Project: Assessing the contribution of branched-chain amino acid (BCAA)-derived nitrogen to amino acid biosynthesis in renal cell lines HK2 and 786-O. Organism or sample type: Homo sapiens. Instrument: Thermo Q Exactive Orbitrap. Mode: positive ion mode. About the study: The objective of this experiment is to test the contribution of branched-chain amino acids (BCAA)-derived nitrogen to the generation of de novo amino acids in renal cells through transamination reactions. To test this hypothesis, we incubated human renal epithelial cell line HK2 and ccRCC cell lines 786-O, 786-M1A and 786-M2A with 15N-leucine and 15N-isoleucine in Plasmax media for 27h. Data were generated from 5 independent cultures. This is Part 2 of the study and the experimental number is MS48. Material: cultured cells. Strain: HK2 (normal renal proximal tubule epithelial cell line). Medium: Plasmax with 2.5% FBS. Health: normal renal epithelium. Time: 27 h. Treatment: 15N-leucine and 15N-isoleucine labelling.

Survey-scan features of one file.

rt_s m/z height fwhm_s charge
592 512.414 1.6e5 6 -
592 138.066 1.4e5 9 -
592 217.129 1.3e5 9 -
593 132.061 9.1e5 5 -
593 101.115 2.4e5 21 -
593 191.163 2.1e5 8 -
593 156.096 2.1e5 14 -
593 212.127 1.6e5 8 -
593 246.133 1.5e5 11 -
593 240.170 1.4e5 6 -
593 244.117 1.4e5 14 -
593 121.062 1.4e5 10 -
595 128.953 1.0e6 37 -
595 375.197 2.8e5 19 -
595 310.234 2.8e5 38 -
595 309.202 2.7e5 16 -
595 177.054 2.5e5 34 -
595 133.083 2.5e5 6 -
595 335.094 2.2e5 10 -
595 538.161 1.9e5 15 -
595 234.133 1.8e5 14 -
595 107.070 1.7e5 5 -
595 156.056 1.7e5 20 -
595 227.102 1.3e5 44 -
596 241.154 9.3e5 52 -
596 108.080 2.6e5 11 -
596 129.138 2.2e5 11 -
596 112.087 1.5e5 6 -
596 168.945 1.4e5 9 -
596 109.101 1.3e5 6 -
596 364.341 1.2e5 10 -
596 215.163 1.2e5 43 -
596 93.044 1.1e5 14 -
597 526.429 2.3e5 39 -
597 263.073 2.2e5 14 -
597 350.121 1.8e5 10 -
597 262.143 1.7e5 19 -
597 611.183 1.3e5 15 -
597 146.081 1.2e5 24 -
597 155.046 1.2e5 8 -
598 132.061 8.3e5 15 -
598 380.335 1.6e5 43 -
598 236.112 1.6e5 11 -
598 335.156 1.6e5 19 -
598 112.120 1.6e5 14 -
598 304.211 1.3e5 13 -
598 253.014 1.2e5 11 -
600 424.361 1.7e5 69 -
600 251.174 1.5e5 8 -
601 253.179 2.8e5 42 -
601 402.126 2.7e5 16 -
601 130.055 2.6e5 11 -
601 174.991 2.6e5 36 -
601 147.093 2.0e5 14 -
601 139.050 1.8e5 14 -
601 130.034 1.7e5 11 -
601 392.286 1.3e5 13 -
601 141.138 1.3e5 44 -
602 147.081 4.1e5 15 -
602 332.184 3.4e5 49 -
602 147.124 1.1e5 13 -
602 383.216 1.0e5 31 -
603 191.040 4.2e5 16 -
605 132.093 5.3e5 11 -
605 146.092 4.7e5 13 -
605 132.036 4.2e5 16 -
605 132.101 3.4e5 6 -
605 172.073 3.3e5 13 -
605 177.024 3.3e5 15 -
605 220.181 2.4e5 9 -
605 185.032 2.3e5 14 -
605 189.123 1.9e5 14 -
605 358.163 1.9e5 8 -
605 354.283 1.8e5 39 -
605 247.165 1.4e5 10 -
605 237.169 1.4e5 15 -
605 277.198 1.3e5 6 -
605 143.081 1.3e5 13 -
605 143.039 1.1e5 23 -
606 132.072 1.1e6 8 -
606 162.112 7.6e5 5 -
606 151.047 5.9e5 15 -
606 102.055 4.0e5 20 -
606 152.031 2.9e5 14 -
606 87.055 2.2e5 11 -
606 388.225 2.0e5 31 -
606 248.034 1.9e5 16 -
606 257.148 1.9e5 21 -
606 81.044 1.8e5 28 -
606 237.195 1.5e5 8 -
606 172.132 1.4e5 16 -
606 152.128 1.2e5 16 -
607 98.983 6.4e5 6 -
607 306.253 1.5e5 20 -
607 380.144 1.3e5 8 -
607 129.102 1.0e5 19 -
607 164.136 9.6e4 16 -
607 427.153 9.4e4 11 -
609 130.086 2.2e5 35 -
609 84.063 1.6e5 15 -
609 132.096 1.4e5 11 -
609 117.091 1.2e5 26 -
610 132.093 4.1e5 14 -
610 132.101 3.5e5 18 -
610 237.910 2.8e5 43 -
610 537.164 2.4e5 48 -
610 344.033 2.4e5 45 -
610 156.083 1.9e5 21 -
610 388.111 1.8e5 16 -
610 147.068 1.4e5 9 -
610 213.021 1.4e5 14 -
610 385.316 1.4e5 11 -
610 141.090 1.4e5 28 -
610 180.101 1.1e5 25 -
610 134.057 1.1e5 8 -
611 88.075 7.5e5 20 -
611 256.165 1.9e5 37 -
611 116.034 1.8e5 9 -
611 317.192 1.6e5 6 -
611 233.149 1.3e5 10 -
611 556.439 1.3e5 18 -
611 408.367 1.3e5 24 -
611 150.037 1.2e5 16 -
611 172.169 1.0e5 18 -
612 172.115 7.8e5 259 -
612 405.208 5.7e5 20 1
612 251.069 4.4e5 16 -
612 252.065 1.1e5 14 -
612 225.134 9.0e4 13 -
612 176.988 8.7e4 13 -
614 105.067 3.8e5 6 -
614 222.169 1.8e5 14 -
614 193.133 1.3e5 19 -
614 165.113 1.2e5 13 -
614 261.159 9.8e4 24 -
614 236.148 9.6e4 33 -
614 156.101 8.9e4 14 -
614 155.106 8.9e4 31 -
615 171.149 5.8e5 467 -
615 127.086 1.8e5 20 -
615 244.117 1.6e5 20 -
615 328.185 1.5e5 9 -
615 418.051 1.4e5 14 -
615 242.157 1.4e5 19 -
615 275.257 1.4e5 14 -
615 496.418 1.1e5 25 -
615 254.993 1.0e5 15 -
615 274.909 9.5e4 10 -
615 137.983 9.1e4 16 -
615 144.927 9.1e4 10 -
616 335.156 1.8e5 15 -
616 416.054 1.4e5 11 -
616 170.096 1.2e5 34 -
616 101.107 1.2e5 18 -
616 142.117 1.0e5 15 -
616 157.028 9.0e4 21 -
616 167.106 8.9e4 21 -
616 254.173 8.8e4 19 -
616 348.989 8.5e4 13 -
617 132.072 4.5e5 5 -
617 140.010 3.5e5 42 -
617 482.403 2.3e5 43 1
617 207.158 1.4e5 5 -
617 452.393 1.4e5 15 -
617 128.106 9.9e4 19 -
617 183.101 9.9e4 15 -
617 376.268 9.8e4 11 -
617 245.185 9.7e4 15 -
617 344.227 9.3e4 26 -
617 116.107 8.7e4 10 -
617 215.022 8.7e4 14 -
617 388.252 8.6e4 19 -
619 233.914 1.1e6 54 1
619 98.984 7.0e5 11 -
619 105.067 5.1e5 5 -
619 132.061 3.8e5 5 -
619 202.921 1.5e5 14 -
619 223.096 1.3e5 24 -
619 157.097 1.2e5 10 -
619 220.169 1.1e5 13 -
619 88.050 1.1e5 16 -
619 128.143 1.0e5 20 -
619 413.265 1.0e5 9 -
619 160.096 9.5e4 13 -
619 226.106 9.3e4 11 -
619 316.187 9.0e4 15 -
620 139.017 1.1e6 45 -
620 195.122 3.5e5 252 -
620 128.070 2.8e5 18 -
620 164.066 2.7e5 53 -
620 364.701 2.1e5 9 2
620 350.325 1.6e5 26 -
620 168.945 1.4e5 8 -
620 190.049 1.4e5 20 -
620 125.090 1.2e5 19 -
620 243.278 1.1e5 5 -
620 97.039 1.1e5 29 -
620 198.112 1.0e5 10 -
620 179.127 1.0e5 9 -
620 247.226 1.0e5 11 -
620 129.077 9.4e4 13 -
620 235.168 9.3e4 9 -
620 190.118 9.1e4 18 -
620 210.169 8.8e4 33 -
621 125.107 1.8e5 40 -
621 163.053 1.7e5 31 -
621 236.112 1.6e5 14 -
621 306.180 1.4e5 13 -
621 280.164 1.3e5 16 -
621 158.173 1.1e5 10 -
621 228.268 1.1e5 44 -
621 103.086 1.0e5 28 -
621 173.080 9.7e4 8 -
621 143.106 9.5e4 11 -
621 187.143 9.0e4 10 -
621 160.180 8.9e4 13 -
622 246.180 2.7e5 14 -
622 142.122 1.7e5 19 -
622 462.145 1.5e5 23 -
622 86.096 8.9e4 14 -
622 150.037 8.6e4 5 -
624 216.066 1.1e6 9 -
624 118.086 1.1e6 5 -
624 374.035 3.8e5 8 -
624 491.178 3.0e5 4 -
624 193.094 2.9e5 9 -
624 322.153 1.6e5 11 -
624 82.052 1.5e5 24 -
624 576.191 1.4e5 4 -
624 283.164 1.2e5 36 -
624 297.147 1.2e5 5 -
624 369.004 1.2e5 10 -
624 201.159 1.1e5 9 -
624 614.481 1.1e5 10 -
624 155.117 1.1e5 20 -
624 89.059 9.6e4 12 -
625 348.069 7.9e5 12 -
625 212.083 7.3e5 10 -
625 352.054 7.0e5 19 -
625 666.129 5.8e5 13 1
625 275.102 5.8e5 7 -
625 367.163 3.2e5 7 -
625 301.141 2.5e5 13 -
625 172.096 2.2e5 36 -
625 432.067 1.5e5 18 -
625 260.221 1.4e5 29 -
625 194.047 1.3e5 13 -
625 430.070 1.3e5 30 -
625 217.154 1.0e5 7 -
626 261.120 7.2e5 23 -
626 193.143 3.2e5 53 -
626 345.125 3.1e5 4 -
626 220.081 3.0e5 11 -
626 212.080 2.7e5 10 -
626 313.174 2.6e5 28 -
626 105.953 2.6e5 16 -
626 381.144 2.5e5 4 -
626 304.161 2.3e5 6 -
626 423.181 2.1e5 10 -
626 192.039 2.0e5 6 -
626 212.177 1.8e5 6 -
626 401.194 1.7e5 6 -
626 228.122 1.6e5 10 -
626 365.104 1.6e5 6 -
626 106.075 1.3e5 5 -
626 246.132 1.3e5 11 -
626 304.298 1.2e5 6 -
627 100.075 6.2e5 10 -
627 101.059 5.9e5 14 -
627 212.103 5.3e5 11 -
627 180.044 4.0e5 49 -
627 329.173 3.4e5 6 -
627 147.983 2.7e5 38 -
627 377.202 2.3e5 7 -
627 289.255 2.2e5 26 -
627 311.097 2.1e5 14 -
627 342.201 2.0e5 12 -
627 168.068 1.8e5 6 -
627 349.066 1.7e5 4 -
627 142.086 1.6e5 9 -
627 145.979 1.5e5 13 -
629 366.143 5.4e5 10 -
629 291.064 5.1e5 15 -
629 501.167 4.2e5 10 -
629 308.044 3.4e5 9 -
629 248.034 3.0e5 17 -
629 290.079 2.4e5 10 -
629 117.065 2.4e5 10 -
629 681.117 2.4e5 11 -
629 180.159 1.9e5 21 -
629 323.143 1.5e5 6 -
629 148.096 1.1e5 11 -
630 162.021 6.7e5 13 -
630 245.058 6.1e5 11 -
630 76.020 6.1e5 13 -
630 219.097 3.4e5 7 -
630 348.043 2.9e5 13 -
630 212.065 2.3e5 11 -
630 212.108 2.1e5 14 -
631 332.067 1.0e6 15 -
631 77.021 6.6e5 14 -
631 659.136 5.5e5 9 1
631 130.159 5.3e5 180 -
631 347.042 4.3e5 14 -
631 76.019 4.0e5 13 -
631 88.039 3.9e5 10 -
631 130.044 3.7e5 4 -
631 107.047 3.3e5 6 -
631 212.061 3.1e5 38 -
631 177.032 2.3e5 11 -
631 145.097 1.2e5 23 -
631 77.271 1.1e5 9 -
632 212.104 7.3e5 41 -
632 84.041 4.4e5 11 -
632 306.074 4.2e5 14 -
632 103.955 3.4e5 45 -
632 191.067 3.3e5 11 -
632 389.176 2.7e5 7 -
632 85.039 1.0e5 9 -
634 130.054 6.8e5 14 -
634 196.080 5.4e5 48 -
634 234.055 2.9e5 16 -
634 610.181 2.8e5 8 -
634 181.044 2.6e5 4 -
634 493.089 9.7e4 9 -
635 148.010 1.0e6 8 -
635 130.045 9.4e5 10 -
635 148.082 4.4e5 15 -
635 130.043 4.3e5 8 -
635 438.377 3.1e5 55 -
635 360.143 2.3e5 15 -
635 149.106 1.4e5 11 -
635 474.060 1.3e5 13 -
636 149.050 9.0e5 8 -
636 308.147 6.3e5 15 -
636 149.038 3.8e5 14 -
636 320.242 2.8e5 31 -
636 268.059 2.7e5 11 -
636 233.076 2.6e5 8 -
636 91.988 9.0e4 24 -
637 189.086 6.9e5 13 -
637 172.060 6.3e5 14 -
637 227.033 5.6e5 14 -
637 386.191 3.9e5 16 -
637 212.052 3.9e5 14 -
637 316.283 2.9e5 9 -
639 158.153 5.9e5 251 -
639 98.984 5.5e5 5 -
639 361.171 2.1e5 14 -
639 193.021 1.3e5 14 -
639 226.037 1.2e5 10 -
640 192.024 8.7e5 16 -
640 130.034 5.1e5 13 -
640 252.107 3.5e5 13 -
640 80.049 3.3e5 11 -
640 171.039 1.2e5 19 -
641 170.042 7.8e5 15 -
641 148.070 7.4e5 16 -
641 85.028 3.0e5 8 -
641 400.243 2.4e5 8 -
641 130.059 2.2e5 10 -
642 136.061 1.1e6 18 -
642 98.984 6.2e5 4 -
642 334.063 2.7e5 8 -
642 137.058 2.0e5 13 -
642 374.035 1.2e5 25 -
644 212.086 7.9e5 29 -
644 212.063 4.9e5 15 -
644 212.130 2.7e5 14 -
644 122.096 2.6e5 14 -
644 523.145 2.3e5 8 -
644 388.225 2.0e5 38 -
644 304.113 1.8e5 4 -
644 319.039 8.5e4 9 -
645 320.035 4.3e5 14 -
645 254.018 3.7e5 9 -
645 431.118 3.5e5 6 -
645 423.181 2.4e5 27 -
645 567.108 1.9e5 6 -
645 136.589 9.7e4 6 -
645 157.028 9.7e4 10 -
646 686.095 9.0e5 14 1
646 213.093 6.1e5 44 -
646 428.035 5.3e5 15 -
646 195.002 2.8e5 8 -
646 453.099 2.6e5 9 -
646 242.059 2.5e5 9 -
646 335.063 1.5e5 9 -
646 475.081 1.4e5 6 -
646 218.109 8.9e4 13 -
648 272.171 6.2e5 14 -
648 260.026 4.2e5 13 -
648 344.064 3.9e5 10 -
648 244.165 3.8e5 14 -
648 112.050 3.5e5 11 -
648 249.095 2.0e5 5 -
648 217.060 1.7e5 9 -
648 257.148 1.7e5 33 -
648 538.162 1.4e5 13 -
648 438.200 1.4e5 5 -
